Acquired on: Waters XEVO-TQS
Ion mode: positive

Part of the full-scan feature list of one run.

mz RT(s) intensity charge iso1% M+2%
144.472 241 3.8e6 - - -
123.734 241 3.7e6 - - -
199.644 242 5.2e6 - - -
193.691 242 4.7e6 - - -
301.092 242 4.5e6 - - -
149.656 242 4.0e6 - - -
133.463 242 3.9e6 - - -
278.754 242 3.2e6 - - -
149.592 242 3.1e6 - - -
193.628 243 4.3e6 - - -
198.940 243 3.3e6 - - -
282.851 244 5.5e6 - - -
121.302 244 5.0e6 - - -
193.307 244 4.9e6 - - -
150.040 244 4.5e6 - - -
300.516 244 4.0e6 - - -
100.116 244 3.7e6 - - -
55.824 244 3.5e6 - - -
191.003 244 3.4e6 - - -
143.639 244 3.2e6 - - -
143.127 245 5.5e6 - - -
142.551 245 4.2e6 - - -
149.528 245 3.3e6 - - -
191.323 246 8.0e6 - - -
145.112 246 5.4e6 - - -
84.883 246 4.1e6 - - -
161.241 246 3.9e6 - - -
190.875 246 3.7e6 - - -
144.152 246 3.5e6 - - -
147.864 246 3.4e6 - - -
61.009 246 3.1e6 - - -
98.132 247 5.2e6 - - -
97.236 247 4.8e6 - - -
129.750 247 3.9e6 - - -
238.687 247 3.2e6 - - -
85.011 248 4.4e6 - - -
199.004 248 4.1e6 - - -
115.925 248 4.1e6 - - -
166.105 248 4.0e6 - - -
177.178 248 3.9e6 - - -
156.825 248 3.1e6 - - -
300.900 249 4.6e6 - - -
117.973 249 4.5e6 - - -
282.787 249 4.2e6 - - -
121.366 249 4.2e6 - - -
95.380 249 4.0e6 - - -
157.145 249 3.9e6 - - -
133.783 249 3.5e6 - - -
143.768 249 3.4e6 - - -
141.015 249 3.4e6 - - -
143.832 249 3.3e6 - - -
84.563 249 3.2e6 - - -
100.180 249 2.9e6 - - -
282.979 250 5.5e6 - - -
199.772 250 5.3e6 - - -
142.679 250 4.9e6 - - -
199.580 250 4.1e6 - - -
55.952 250 3.7e6 - - -
158.425 250 3.7e6 - - -
125.654 250 3.2e6 - - -
301.028 251 4.0e6 - - -
140.695 251 3.5e6 - - -
194.204 251 3.2e6 - - -
165.913 251 3.2e6 - - -
141.143 251 2.9e6 - - -
161.497 252 5.4e6 - - -
301.092 252 5.0e6 - - -
97.620 252 4.8e6 - - -
165.785 252 4.0e6 - - -
140.503 252 3.6e6 - - -
167.001 252 2.8e6 - - -
97.876 253 5.5e6 - - -
194.076 253 4.8e6 - - -
300.772 253 4.0e6 - - -
59.345 253 3.8e6 - - -
165.337 253 3.8e6 - - -
193.628 253 3.7e6 - - -
283.171 253 3.6e6 - - -
279.010 254 3.8e6 - - -
156.953 254 3.5e6 - - -
123.606 255 5.0e6 - - -
123.542 255 4.3e6 - - -
144.088 255 4.2e6 - - -
125.078 255 3.7e6 - - -
157.337 255 3.5e6 - - -
156.697 255 3.2e6 - - -
117.653 256 4.6e6 - - -
112.853 256 4.0e6 - - -
117.781 256 3.7e6 - - -
166.937 256 3.4e6 - - -
150.232 256 3.0e6 - - -
110.869 257 1.2e7 - - -
199.516 257 5.2e6 - - -
193.755 257 5.0e6 - - -
125.910 257 4.0e6 - - -
115.797 257 3.9e6 - - -
130.070 257 3.8e6 - - -
140.759 257 3.4e6 - - -
300.836 257 3.4e6 - - -
97.940 258 5.2e6 - - -
200.092 258 4.9e6 - - -
128.278 258 4.7e6 - - -
117.717 258 4.4e6 - - -
98.452 258 4.3e6 - - -
143.703 258 3.0e6 - - -
113.109 258 3.0e6 - - -
184.283 259 5.1e6 - - -
97.748 259 4.8e6 - - -
84.691 259 4.7e6 - - -
84.819 259 4.3e6 - - -
199.068 259 3.3e6 - - -
162.265 259 3.3e6 - - -
165.593 259 3.2e6 - - -
193.948 260 5.7e6 - - -
148.440 260 4.5e6 - - -
98.324 260 4.0e6 - - -
164.313 260 3.7e6 - - -
99.924 260 3.5e6 - - -
84.627 260 3.3e6 - - -
128.854 260 2.8e6 - - -
200.156 261 5.1e6 - - -
124.054 261 5.0e6 - - -
176.986 261 4.2e6 - - -
115.861 261 3.9e6 - - -
118.165 261 3.1e6 - - -
193.884 262 5.6e6 - - -
142.039 262 5.2e6 - - -
194.140 262 4.4e6 - - -
117.845 262 4.2e6 - - -
193.820 263 4.4e6 - - -
191.003 263 3.7e6 - - -
130.006 263 3.6e6 - - -
125.014 263 3.4e6 - - -
143.191 264 4.7e6 - - -
97.556 264 4.3e6 - - -
159.065 264 4.1e6 - - -
166.681 264 2.9e6 - - -
141.463 265 5.2e6 - - -
124.182 265 4.5e6 - - -
55.824 265 4.2e6 - - -
142.231 265 3.9e6 - - -
158.425 265 3.9e6 - - -
191.195 265 3.5e6 - - -
198.748 265 3.1e6 - - -
99.988 265 3.1e6 - - -
143.576 265 2.8e6 - - -
142.871 266 5.4e6 - - -
199.900 266 5.2e6 - - -
125.910 266 5.1e6 - - -
117.397 266 4.4e6 - - -
184.347 266 4.3e6 - - -
176.666 266 4.3e6 - - -
143.255 266 4.1e6 - - -
158.617 266 4.1e6 - - -
143.768 266 3.9e6 - - -
150.104 266 3.8e6 - - -
279.138 266 3.8e6 - - -
300.900 266 3.7e6 - - -
126.102 266 3.6e6 - - -
198.940 266 3.6e6 - - -
159.193 266 3.4e6 - - -
129.174 266 3.3e6 - - -
238.879 266 2.9e6 - - -
184.219 267 5.5e6 - - -
282.723 267 4.8e6 - - -
121.366 267 4.4e6 - - -
55.888 267 3.9e6 - - -
140.887 267 3.9e6 - - -
161.241 267 3.8e6 - - -
156.441 267 3.3e6 - - -
148.120 267 3.1e6 - - -
300.964 267 3.1e6 - - -
283.043 268 5.3e6 - - -
283.107 268 4.5e6 - - -
116.053 268 4.1e6 - - -
129.942 268 4.0e6 - - -
117.973 269 4.3e6 - - -
282.595 269 4.2e6 - - -
193.628 269 3.8e6 - - -
301.028 269 3.8e6 - - -
166.937 269 3.8e6 - - -
85.203 269 3.7e6 - - -
283.235 269 3.7e6 - - -
180.314 269 3.1e6 - - -
343.976 269 3.1e6 - - -
142.551 270 6.3e6 - - -
282.915 270 4.7e6 - - -
145.176 270 4.6e6 - - -
283.171 270 4.3e6 - - -
301.092 270 3.7e6 - - -
55.760 270 3.7e6 - - -
191.131 270 3.4e6 - - -
157.337 270 3.3e6 - - -
124.758 270 3.1e6 - - -
194.204 271 5.1e6 - - -
124.886 271 4.7e6 - - -
123.606 271 4.5e6 - - -
129.686 271 4.1e6 - - -
198.684 271 3.9e6 - - -
125.142 271 3.6e6 - - -
144.152 271 3.3e6 - - -
166.873 272 4.3e6 - - -
159.129 272 4.1e6 - - -
165.785 272 3.6e6 - - -
226.846 273 9.5e6 - - -
145.112 273 5.4e6 - - -
157.081 273 5.2e6 - - -
199.964 273 5.1e6 - - -
55.952 273 3.8e6 - - -
124.822 273 3.5e6 - - -
183.707 274 7.4e6 - - -
123.798 274 5.6e6 - - -
158.297 274 4.6e6 - - -
144.472 274 4.5e6 - - -
145.240 274 4.1e6 - - -
158.489 274 3.8e6 - - -
125.846 274 3.5e6 - - -
150.168 274 3.4e6 - - -
142.935 275 5.1e6 - - -
84.883 275 4.6e6 - - -
56.016 275 4.2e6 - - -
183.451 275 4.1e6 - - -
140.567 275 4.0e6 - - -
160.857 275 3.3e6 - - -
143.639 275 3.3e6 - - -
166.617 275 3.2e6 - - -
144.088 275 3.0e6 - - -
123.670 276 5.6e6 - - -
282.787 276 5.2e6 - - -
97.684 276 4.9e6 - - -
161.113 276 4.7e6 - - -
84.947 276 4.6e6 - - -
149.912 276 4.4e6 - - -
162.265 276 3.8e6 - - -
128.342 276 3.2e6 - - -
278.754 277 4.1e6 - - -
125.782 277 3.8e6 - - -
200.156 277 3.8e6 - - -
143.191 277 3.7e6 - - -
199.580 277 3.4e6 - - -
183.835 278 7.6e6 - - -
142.807 278 4.5e6 - - -
140.887 278 3.4e6 - - -
129.494 278 3.0e6 - - -
147.992 278 3.0e6 - - -
278.818 279 4.5e6 - - -
198.812 279 4.2e6 - - -
160.921 279 4.0e6 - - -
143.896 279 3.9e6 - - -
142.615 279 3.9e6 - - -
133.911 279 3.7e6 - - -
157.145 280 4.2e6 - - -
140.823 280 3.6e6 - - -
125.206 280 3.5e6 - - -
167.129 280 3.0e6 - - -
143.703 281 4.4e6 - - -
165.849 281 4.2e6 - - -
177.946 281 4.2e6 - - -
161.433 281 4.0e6 - - -
300.900 281 3.9e6 - - -
97.812 282 5.5e6 - - -
282.659 282 4.7e6 - - -
343.848 282 4.6e6 - - -
156.441 282 4.5e6 - - -
166.105 282 4.3e6 - - -
143.768 282 3.9e6 - - -
199.644 282 3.6e6 - - -
343.911 282 3.5e6 - - -
130.006 283 4.9e6 - - -
176.794 283 4.0e6 - - -
97.620 283 3.9e6 - - -
143.832 283 3.3e6 - - -
194.268 283 3.2e6 - - -
55.760 283 3.1e6 - - -
56.144 283 3.0e6 - - -
126.038 283 2.9e6 - - -
227.166 284 8.8e6 - - -
198.940 284 4.4e6 - - -
278.626 284 3.3e6 - - -
129.558 284 3.1e6 - - -
177.242 284 2.9e6 - - -
123.478 284 2.8e6 - - -
226.910 285 1.1e7 - - -
226.654 285 8.5e6 - - -
116.053 285 3.3e6 - - -
344.232 285 3.3e6 - - -
117.717 285 3.3e6 - - -
141.015 285 3.2e6 - - -
110.485 286 7.4e6 - - -
73.682 286 5.3e6 - - -
142.743 286 5.1e6 - - -
123.606 286 4.3e6 - - -
130.134 286 4.3e6 - - -
149.592 286 4.3e6 - - -
144.024 286 3.8e6 - - -
129.686 286 3.1e6 - - -
176.858 286 3.0e6 - - -
226.718 287 1.0e7 - - -
149.848 287 5.6e6 - - -
85.011 287 5.1e6 - - -
149.784 287 4.5e6 - - -
143.511 287 4.4e6 - - -
149.912 287 4.3e6 - - -
343.976 287 4.1e6 - - -
166.169 287 4.0e6 - - -
160.857 287 3.9e6 - - -
165.593 287 3.8e6 - - -
85.075 287 3.8e6 - - -
117.973 287 3.6e6 - - -
183.643 288 6.1e6 - - -
198.876 288 5.3e6 - - -
111.381 288 4.4e6 - - -
149.656 288 4.3e6 - - -
279.010 288 4.1e6 - - -
278.562 288 4.1e6 - - -
84.755 288 4.0e6 - - -
98.580 288 3.9e6 - - -
55.888 288 3.8e6 - - -
130.262 288 3.6e6 - - -
166.041 288 3.5e6 - - -
161.049 288 3.3e6 - - -
176.730 288 3.0e6 - - -
111.253 289 9.6e6 - - -
125.974 289 5.3e6 - - -
127.510 289 5.1e6 - - -
129.238 289 4.2e6 - - -
124.950 289 4.0e6 - - -
166.489 289 4.0e6 - - -
143.960 289 3.9e6 - - -
344.040 289 3.9e6 - - -
124.758 289 3.8e6 - - -
198.684 289 3.6e6 - - -
193.435 289 3.6e6 - - -
177.690 289 3.6e6 - - -
140.951 289 3.5e6 - - -
142.679 289 3.4e6 - - -
343.784 289 3.3e6 - - -
198.748 289 3.3e6 - - -
128.726 289 3.2e6 - - -
226.974 290 1.1e7 - - -
150.040 290 4.6e6 - - -
159.001 290 4.2e6 - - -
344.104 290 4.0e6 - - -
226.462 290 3.9e6 - - -
144.472 290 3.6e6 - - -
227.230 291 8.8e6 - - -
227.358 291 6.7e6 - - -
227.422 291 5.0e6 - - -
160.729 291 4.5e6 - - -
282.723 291 3.7e6 - - -
128.982 291 3.5e6 - - -
56.080 291 3.4e6 - - -
167.001 291 2.8e6 - - -
226.782 292 9.3e6 - - -
158.425 292 4.4e6 - - -
111.893 292 4.0e6 - - -
166.937 292 4.0e6 - - -
160.793 292 3.5e6 - - -
85.203 292 3.5e6 - - -
129.622 293 4.0e6 - - -
96.532 293 3.7e6 - - -
98.196 293 3.7e6 - - -
300.708 293 2.9e6 - - -
111.317 294 6.9e6 - - -
122.326 294 5.2e6 - - -
84.947 294 5.1e6 - - -
167.065 294 4.6e6 - - -
165.849 294 4.6e6 - - -
165.721 294 3.3e6 - - -
227.102 295 1.1e7 - - -
227.294 295 8.5e6 - - -
226.526 295 6.7e6 - - -
141.079 295 3.1e6 - - -
226.590 296 7.1e6 - - -
165.785 296 3.8e6 - - -
177.178 296 3.2e6 - - -
124.182 297 4.6e6 - - -
164.313 297 3.9e6 - - -
117.781 297 3.9e6 - - -
177.946 297 3.8e6 - - -
166.873 297 3.6e6 - - -
141.847 297 3.5e6 - - -
157.337 297 3.1e6 - - -
199.516 297 3.1e6 - - -
388.139 298 6.0e6 - - -
161.049 298 4.2e6 - - -
150.232 298 3.8e6 - - -
112.213 298 3.1e6 - - -
387.819 299 6.2e6 - - -
388.395 299 6.0e6 - - -
387.691 299 6.0e6 - - -
117.909 299 4.3e6 - - -
158.489 299 4.2e6 - - -
283.043 299 4.1e6 - - -
164.377 300 9.0e6 - - -
141.975 300 5.0e6 - - -
140.375 300 4.9e6 - - -
118.037 300 4.5e6 - - -
144.536 300 4.2e6 - - -
199.644 300 4.0e6 - - -
